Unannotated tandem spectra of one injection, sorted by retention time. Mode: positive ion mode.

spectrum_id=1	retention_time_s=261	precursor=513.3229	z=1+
ProductMz|Abund [%]
107.0860|3.8
161.0574|15.1
177.0890|8.2
297.1833|93.2
311.1651|6.3
379.2252|7.5
381.2400|19.7
397.2364|36.5
513.3179|100.0

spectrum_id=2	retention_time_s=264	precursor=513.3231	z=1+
ProductMz|Abund [%]
161.0575|8.4
177.0891|4.2
245.1149|14.0
247.1308|3.3
277.1409|11.8
297.1828|41.2
381.2403|51.6
397.2351|12.5
463.2836|4.9
479.3125|12.6
481.2932|17.2
513.3187|100.0

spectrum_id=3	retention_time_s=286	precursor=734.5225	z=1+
ProductMz|Abund [%]
67.0551|26.0
79.0551|41.2
81.0707|79.3
83.0499|26.5
91.0549|32.0
93.0706|57.5
95.0496|35.0
95.0863|52.1
105.0704|62.0
107.0861|100.0
109.0654|23.9
109.1018|31.6
119.0859|55.1
125.0964|51.8
131.0858|38.4
133.1011|38.5
145.1013|46.5
149.0964|24.2
157.1016|29.0
159.1168|39.2
173.1325|25.7
734.5285|83.6

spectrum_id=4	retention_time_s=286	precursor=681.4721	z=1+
ProductMz|Abund [%]
141.1414|2.2
381.4303|7.2
381.4707|9.5
387.8777|2.7
408.4923|3.3
481.3247|5.2
539.3647|2.8
565.3838|16.5
649.4371|5.1
663.4553|13.8
681.4722|100.0

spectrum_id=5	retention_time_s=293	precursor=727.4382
ProductMz|Abund [%]
75.9562|2.0
161.0575|2.0
193.0831|2.4
259.1327|2.3
381.2419|7.3
381.4540|3.5
477.2982|3.3
495.3094|12.2
543.4489|1.9
563.3323|2.3
595.3568|10.1
727.4335|100.0

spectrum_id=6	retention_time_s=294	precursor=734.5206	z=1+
ProductMz|Abund [%]
67.0552|28.6
79.0551|39.0
81.0707|85.7
91.0550|33.0
93.0705|56.1
95.0499|29.8
95.0862|52.5
105.0705|67.8
107.0860|100.0
109.0652|27.6
109.1017|39.6
119.0860|48.9
121.1014|38.1
125.0964|62.9
131.0861|40.1
133.1013|53.7
145.1012|40.6
147.1169|30.7
157.1016|28.8
159.1170|33.3
173.1330|23.8
734.5287|93.8

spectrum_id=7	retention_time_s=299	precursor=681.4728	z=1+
ProductMz|Abund [%]
57.9110|1.2
60.9511|1.2
177.9068|1.4
185.9770|1.5
238.3027|1.4
381.4490|1.7
425.3047|2.8
481.3304|13.9
495.3477|1.8
539.3763|1.9
565.3852|11.9
605.4220|2.1
649.4410|11.9
663.4647|10.6
663.5599|1.9
681.4712|100.0

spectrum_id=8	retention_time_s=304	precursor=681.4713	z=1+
ProductMz|Abund [%]
57.0098|0.9
177.0883|1.2
261.1457|1.3
343.2892|1.1
367.0276|1.2
381.2410|1.1
479.3535|1.3
481.3297|11.4
521.3575|1.4
539.3676|1.6
549.3892|1.5
565.3857|13.5
649.4402|12.3
654.2552|1.3
663.4607|8.1
681.4688|100.0

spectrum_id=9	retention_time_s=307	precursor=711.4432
ProductMz|Abund [%]
60.0500|1.8
189.0887|2.9
224.0267|3.0
381.2352|2.9
465.2921|3.7
468.7697|2.6
479.3134|14.6
495.3105|5.6
529.8204|3.6
579.3629|12.8
679.4200|3.8
711.4395|100.0

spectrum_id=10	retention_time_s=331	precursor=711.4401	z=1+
ProductMz|Abund [%]
52.9863|2.9
56.9465|3.4
57.0835|2.9
163.7998|3.3
189.7771|3.5
245.7390|3.8
381.3812|3.6
381.4507|7.4
424.3044|3.4
479.3096|18.2
579.3529|5.7
711.4332|100.0

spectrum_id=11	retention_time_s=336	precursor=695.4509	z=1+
ProductMz|Abund [%]
57.0537|1.0
161.0579|1.6
165.0891|2.0
177.0886|2.1
261.1471|4.8
323.1997|4.7
337.2173|1.5
351.3079|1.3
363.2333|1.7
376.7051|1.3
395.2588|1.6
463.3259|10.4
479.3144|6.8
495.3091|6.4
563.3715|13.5
579.3637|2.4
591.4036|1.3
616.9188|1.2
663.4174|2.8
677.4348|1.8
695.4467|100.0

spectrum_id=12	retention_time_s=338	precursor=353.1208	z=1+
ProductMz|Abund [%]
55.0551|4.3
57.0708|29.9
59.9912|17.0
88.0222|20.8
89.0425|5.9
116.0532|83.1
148.0251|8.4
172.1156|100.0
204.0876|28.9

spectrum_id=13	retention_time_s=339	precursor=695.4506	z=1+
ProductMz|Abund [%]
53.0677|1.8
66.9337|2.0
177.0868|2.4
261.1456|4.9
271.3021|2.5
323.1971|4.1
407.2511|2.5
463.3202|25.4
479.3099|8.2
495.3060|3.7
563.3679|20.0
578.9741|2.6
579.3597|3.6
663.4211|3.5
695.4437|100.0

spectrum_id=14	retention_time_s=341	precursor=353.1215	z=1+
ProductMz|Abund [%]
55.0552|4.0
57.0709|39.5
59.9913|19.2
88.0224|24.2
116.0534|91.9
148.0249|13.2
172.1157|100.0
204.0879|32.3

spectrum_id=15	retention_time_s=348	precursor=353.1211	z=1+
ProductMz|Abund [%]
55.0553|4.4
57.0708|36.5
59.9911|20.8
88.0220|27.8
89.0427|7.3
116.0531|82.1
148.0246|4.4
172.1156|100.0
204.0882|26.2

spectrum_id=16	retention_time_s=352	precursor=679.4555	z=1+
ProductMz|Abund [%]
177.0888|1.9
261.1467|5.2
309.1821|1.3
325.2175|1.5
379.2626|1.2
381.2397|1.2
461.3000|1.4
463.3188|10.3
479.3117|7.8
481.3320|1.3
493.3315|1.3
507.3482|1.3
519.3452|1.6
530.3433|1.3
545.3591|1.2
547.3784|13.6
563.3704|5.2
629.4153|3.2
643.4315|1.2
647.4270|9.7
661.4352|7.1
679.4522|100.0

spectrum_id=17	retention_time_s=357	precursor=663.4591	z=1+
ProductMz|Abund [%]
92.0092|2.8
93.8888|1.6
170.8980|1.8
353.1308|1.9
463.3210|14.6
531.3738|1.9
547.3759|4.0
585.2415|2.1
613.4158|2.4
618.5281|2.0
631.4276|9.6
639.1243|1.9
639.6943|1.9
645.4440|8.6
663.4545|100.0

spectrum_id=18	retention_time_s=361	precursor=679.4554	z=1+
ProductMz|Abund [%]
63.9037|2.9
85.8796|3.8
92.0038|5.1
112.1346|3.2
159.9063|3.7
217.8901|3.3
396.9503|4.1
463.3159|6.2
479.3108|4.4
512.3541|3.9
547.3764|25.1
647.4245|15.6
679.4498|100.0

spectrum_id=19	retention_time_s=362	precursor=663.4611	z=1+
ProductMz|Abund [%]
92.0038|1.1
177.0890|1.0
261.1469|1.4
297.1804|0.9
323.1971|1.0
323.7026|1.0
395.2543|1.0
437.3062|1.3
461.3469|1.2
463.3192|14.5
477.3386|1.0
479.3088|1.3
491.3523|1.3
531.3801|5.5
547.3768|5.6
587.4102|1.3
593.4095|1.2
613.4225|1.9
629.4568|3.1
631.4329|10.7
645.4526|8.7
663.4588|100.0

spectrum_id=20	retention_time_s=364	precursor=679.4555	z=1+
ProductMz|Abund [%]
237.0540|3.2
347.0802|3.4
362.1302|3.1
381.4664|11.5
479.3109|6.5
547.3728|11.8
632.8944|3.6
647.4216|3.8
661.4401|4.0
679.4518|100.0

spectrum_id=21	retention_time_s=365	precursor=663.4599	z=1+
ProductMz|Abund [%]
53.9912|0.8
95.1162|1.1
177.0889|1.6
229.1212|1.1
261.1451|4.9
305.2475|1.2
363.1066|1.2
391.2581|1.7
437.3040|2.2
463.3188|18.4
472.0750|1.3
479.3092|2.5
521.3586|1.4
531.3798|16.6
547.3762|7.0
613.4221|1.9
627.4343|2.7
629.4507|2.8
631.4344|12.1
645.4455|7.4
663.4575|100.0

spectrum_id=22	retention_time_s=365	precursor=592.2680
ProductMz|Abund [%]
84.9893|1.8
325.8904|1.8
381.4574|3.8
433.2387|2.5
459.2177|40.9
460.2260|15.6
461.2338|9.0
519.2393|6.2
532.2419|3.0
533.2565|31.4
577.2479|1.9
583.1139|1.8
592.2676|100.0

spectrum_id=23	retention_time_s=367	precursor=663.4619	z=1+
ProductMz|Abund [%]
92.0083|2.8
463.3187|13.5
479.3138|2.6
499.4122|2.2
531.3818|11.5
547.3781|3.7
631.4312|11.2
645.4454|6.3
663.4571|100.0

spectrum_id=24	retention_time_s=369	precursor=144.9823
ProductMz|Abund [%]
62.9300|17.4
100.0763|4.1
100.1127|27.0
103.9560|4.9
121.9665|100.0

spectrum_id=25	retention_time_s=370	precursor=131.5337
ProductMz|Abund [%]
78.9995|4.1
88.0049|100.0
97.0101|56.5
115.9644|14.0
116.9724|4.5

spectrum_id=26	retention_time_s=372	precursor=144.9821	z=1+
ProductMz|Abund [%]
62.9299|21.9
100.0760|4.5
100.1125|25.9
103.9559|5.2
121.9663|100.0

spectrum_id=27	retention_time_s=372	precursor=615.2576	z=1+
ProductMz|Abund [%]
89.0602|10.7
381.4649|7.8
510.2008|4.1
539.2413|100.0
615.2574|21.3

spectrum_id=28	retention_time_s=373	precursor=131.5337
ProductMz|Abund [%]
88.0049|100.0
97.0101|52.9
115.9645|13.9
116.9724|4.9

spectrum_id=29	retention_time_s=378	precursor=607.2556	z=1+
ProductMz|Abund [%]
95.0969|3.2
134.0297|3.0
150.1004|2.7
547.2346|27.3
607.2552|100.0

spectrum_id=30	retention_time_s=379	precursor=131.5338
ProductMz|Abund [%]
78.9997|4.1
88.0050|100.0
97.0102|53.8
115.9645|13.4
116.9726|4.5

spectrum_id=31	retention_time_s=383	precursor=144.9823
ProductMz|Abund [%]
62.9298|17.1
100.1123|27.2
121.9660|100.0
144.9817|4.2

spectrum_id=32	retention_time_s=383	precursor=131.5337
ProductMz|Abund [%]
88.0049|100.0
97.0100|54.6
115.9644|13.8
116.9723|4.0

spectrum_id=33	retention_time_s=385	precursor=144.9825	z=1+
ProductMz|Abund [%]
62.9298|16.6
100.1124|27.7
121.9662|100.0

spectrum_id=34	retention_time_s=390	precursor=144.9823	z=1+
ProductMz|Abund [%]
62.9300|16.7
100.1126|26.1
121.9665|100.0

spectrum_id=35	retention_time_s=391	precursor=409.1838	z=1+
ProductMz|Abund [%]
55.0552|4.3
57.0708|43.4
59.9912|15.5
89.0426|5.0
116.0532|62.0
172.1156|100.0
204.0878|20.0

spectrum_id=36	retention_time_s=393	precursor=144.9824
ProductMz|Abund [%]
62.9300|17.1
100.1127|30.5
121.9665|100.0
144.9823|4.1

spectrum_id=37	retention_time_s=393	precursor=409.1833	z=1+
ProductMz|Abund [%]
55.0553|4.6
57.0709|41.4
59.9913|18.3
89.0427|4.0
116.0533|59.4
172.1157|100.0
204.0879|20.2

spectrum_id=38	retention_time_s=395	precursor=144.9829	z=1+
ProductMz|Abund [%]
62.9300|18.9
100.1127|27.1
121.9665|100.0

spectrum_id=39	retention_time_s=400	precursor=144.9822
ProductMz|Abund [%]
62.9299|17.4
100.1126|18.3
121.9664|100.0

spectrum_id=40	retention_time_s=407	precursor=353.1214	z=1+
ProductMz|Abund [%]
57.0707|36.6
59.9910|21.1
71.9322|4.7
72.0817|4.3
80.9483|6.1
88.0220|25.9
89.0423|5.8
90.9772|16.6
116.0530|79.9
172.1153|100.0
204.0873|27.1
284.8159|7.9
316.1509|4.7

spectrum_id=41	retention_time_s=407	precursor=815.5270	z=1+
ProductMz|Abund [%]
61.0630|4.6
69.0702|5.2
201.2304|5.3
316.7698|6.2
343.1765|5.1
381.6576|5.5
398.0434|5.2
402.0921|6.7
418.2652|5.9
521.3083|6.9
815.5255|100.0

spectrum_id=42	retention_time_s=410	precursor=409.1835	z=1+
ProductMz|Abund [%]
57.0709|49.7
59.9910|16.6
89.0602|4.7
116.0531|71.3
172.1154|100.0
204.0883|20.1

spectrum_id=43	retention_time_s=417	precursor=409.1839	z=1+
ProductMz|Abund [%]
57.0708|67.7
59.9910|10.3
91.1201|4.8
116.0530|89.6
172.1153|100.0
204.0880|21.4
213.0432|5.8

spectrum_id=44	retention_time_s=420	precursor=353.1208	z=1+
ProductMz|Abund [%]
57.0708|44.8
59.9910|24.2
88.0225|35.1
90.9774|5.1
116.0534|100.0
148.0251|9.7
172.1155|82.7
204.0881|26.6
209.0077|4.0
259.8849|4.2
284.8123|5.6

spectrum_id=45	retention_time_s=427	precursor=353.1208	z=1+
ProductMz|Abund [%]
57.0708|42.1
57.8925|6.0
59.9911|11.3
88.0220|25.6
89.0420|5.6
116.0532|91.9
124.9247|5.9
172.1154|100.0
204.0876|27.6
299.7744|6.4

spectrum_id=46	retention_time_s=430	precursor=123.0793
ProductMz|Abund [%]
75.0238|49.5
82.0529|100.0

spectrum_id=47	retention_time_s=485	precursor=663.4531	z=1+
ProductMz|Abund [%]
57.0707|18.2
327.0775|39.0
383.1400|34.4
439.2029|45.8
495.2650|100.0
551.3275|34.2
607.3899|51.2
663.4528|70.1

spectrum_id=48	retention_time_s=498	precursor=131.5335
ProductMz|Abund [%]
88.0048|100.0
91.0296|5.8
97.0100|58.8
115.9644|12.4
116.9723|4.4

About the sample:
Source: Acalypha siamensis
Mass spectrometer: Q Exactive
Material: leaves
Extract: ethyl acetate (100%)
Method: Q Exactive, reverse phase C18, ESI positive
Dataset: sdiv ecometabolomics toydataset
